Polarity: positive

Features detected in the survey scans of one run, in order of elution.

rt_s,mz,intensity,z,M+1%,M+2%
155,100.509,6.8e0,-,-,-
156,158.966,8.0e1,-,-,-
156,332.182,2.9e1,-,-,-
156,145.934,1.1e1,-,-,-
157,368.102,8.7e1,-,-,-
157,384.004,1.5e1,-,-,-
157,222.074,1.4e1,-,-,-
157,114.960,1.0e1,-,-,-
157,208.945,7.1e0,-,-,-
157,117.935,6.8e0,-,-,-
158,203.138,7.7e1,-,-,-
158,114.971,1.2e1,-,-,-
159,139.982,4.1e0,-,-,-
159,367.107,4.1e0,-,-,-
160,102.086,7.1e0,-,-,-
161,145.939,1.4e1,-,-,-
161,116.073,1.0e1,-,-,-
162,308.093,1.1e2,-,-,-
162,404.146,1.1e2,-,-,-
162,286.172,1.7e1,-,-,-
162,434.247,4.1e0,-,-,-
163,173.134,5.3e1,-,-,-
163,115.962,8.8e0,-,-,-
163,179.068,8.1e0,-,-,-
163,110.021,7.3e0,-,-,-
164,111.023,2.6e1,-,-,-
165,128.955,5.0e1,-,-,-
165,141.964,4.2e1,-,-,-
165,516.225,3.8e1,-,-,-
165,158.082,2.7e1,-,-,-
166,143.959,8.3e0,-,-,-
167,113.966,5.7e1,-,-,-
168,347.199,6.1e0,-,-,-
168,102.099,5.1e0,-,-,-
168,166.082,8.1e0,-,-,-
168,112.016,8.1e0,-,-,-
169,112.966,1.0e1,-,-,-
169,111.015,1.3e1,-,-,-
169,145.968,4.1e0,-,-,-
170,189.127,5.8e1,-,-,-
170,132.103,4.9e1,-,-,-
170,130.971,4.6e1,-,-,-
170,147.054,7.0e0,-,-,-
170,155.079,6.1e0,-,-,-
171,158.963,7.0e1,-,-,-
171,149.055,4.8e0,-,-,-
171,141.963,3.4e1,-,-,-
173,231.173,1.1e2,-,-,-
173,235.146,5.7e1,-,-,-
174,126.957,6.1e0,-,-,-
174,142.979,5.1e0,-,-,-
175,111.021,2.3e1,-,-,-
175,335.111,5.6e1,-,-,-
175,229.158,3.9e1,-,-,-
175,320.138,3.1e1,-,-,-
175,139.961,6.1e0,-,-,-
175,117.953,6.1e0,-,-,-
176,342.217,3.1e1,-,-,-
176,163.097,7.1e0,-,-,-
178,344.180,8.1e0,-,-,-
178,728.221,3.0e0,-,-,-
179,128.953,4.6e1,-,-,-
179,186.961,2.4e1,-,-,-
179,390.186,8.1e0,-,-,-
180,320.182,2.9e1,-,-,-
180,100.509,1.0e1,-,-,-
180,130.972,4.4e1,-,-,-
180,472.270,5.1e0,-,-,-
181,182.962,7.1e0,-,-,-
181,358.225,5.7e0,-,-,-
181,139.966,3.0e0,-,-,-
182,141.960,3.7e1,-,-,-
182,203.147,1.1e1,-,-,-
182,114.065,9.1e0,-,-,-
182,110.016,9.1e0,-,-,-
183,431.253,1.5e1,-,-,-
183,102.091,9.7e0,-,-,-
184,253.126,8.4e1,-,-,-
184,128.957,4.8e1,-,-,-
184,403.239,3.7e0,-,-,-
185,139.020,1.1e1,-,-,-
185,169.975,6.2e0,-,-,-
187,111.020,3.5e1,-,-,-
187,151.072,7.2e0,-,-,-
187,129.041,5.1e0,-,-,-
187,158.964,8.7e1,-,-,-
188,112.965,1.1e1,-,-,-
188,378.204,1.0e1,-,-,-
188,113.963,5.3e1,-,-,-
189,141.966,4.1e1,-,-,-
190,114.069,1.0e1,-,-,-
191,206.105,1.0e2,-,-,-
191,130.065,2.5e1,-,-,-
191,182.993,8.1e0,-,-,-
192,203.081,7.0e0,-,-,-
192,420.141,4.3e1,-,-,-
192,154.981,8.1e0,-,-,-
193,208.071,6.1e0,-,-,-
193,132.107,8.1e0,-,-,-
193,149.057,5.1e0,-,-,-
